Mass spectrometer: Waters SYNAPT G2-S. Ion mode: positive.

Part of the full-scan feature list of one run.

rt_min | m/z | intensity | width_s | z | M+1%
9.06 | 351.087 | 3.5e2 | 6 | - | -
9.06 | 670.260 | 3.1e2 | 11 | - | -
9.06 | 163.073 | 3.1e2 | 89 | - | -
9.06 | 538.157 | 3.1e2 | 18 | - | -
9.06 | 388.117 | 2.9e2 | 5 | - | -
9.06 | 588.200 | 2.8e2 | 40 | - | -
9.07 | 389.110 | 3.4e2 | 7 | - | -
9.07 | 376.348 | 2.8e2 | 9 | - | -
9.09 | 600.458 | 4.9e2 | 24 | - | -
9.09 | 345.092 | 4.7e2 | 24 | - | -
9.09 | 305.062 | 4.7e2 | 10 | - | -
9.09 | 502.193 | 3.0e2 | 19 | - | -
9.11 | 517.164 | 5.9e2 | 48 | - | -
9.11 | 352.125 | 5.2e2 | 11 | - | -
9.11 | 615.199 | 3.6e2 | 36 | - | -
9.11 | 354.282 | 3.4e2 | 13 | - | -
9.12 | 764.633 | 5.3e2 | 10 | - | -
9.12 | 291.083 | 5.3e2 | 8 | - | -
9.12 | 335.337 | 4.6e2 | 30 | - | -
9.12 | 472.162 | 4.3e2 | 13 | - | -
9.12 | 236.089 | 3.7e2 | 19 | - | -
9.12 | 800.235 | 3.4e2 | 28 | - | -
9.12 | 779.140 | 3.3e2 | 37 | - | -
9.12 | 404.147 | 3.0e2 | 24 | - | -
9.14 | 447.130 | 5.8e2 | 14 | - | -
9.14 | 407.181 | 3.7e2 | 10 | - | -
9.14 | 225.142 | 3.3e2 | 29 | - | -
9.14 | 372.101 | 2.8e2 | 15 | - | -
9.17 | 470.128 | 5.8e2 | 5 | - | -
9.17 | 277.099 | 3.3e2 | 22 | - | -
9.17 | 689.187 | 2.8e2 | 16 | - | -
9.19 | 348.084 | 4.6e2 | 5 | - | -
9.19 | 261.127 | 3.2e2 | 12 | - | -
9.19 | 308.147 | 2.9e2 | 11 | - | -
9.20 | 600.460 | 5.1e2 | 5 | - | -
9.20 | 276.103 | 4.9e2 | 14 | - | -
9.20 | 335.137 | 3.5e2 | 9 | - | -
9.20 | 378.189 | 3.2e2 | 16 | - | -
9.20 | 570.446 | 3.1e2 | 32 | - | -
9.20 | 347.070 | 3.1e2 | 20 | - | -
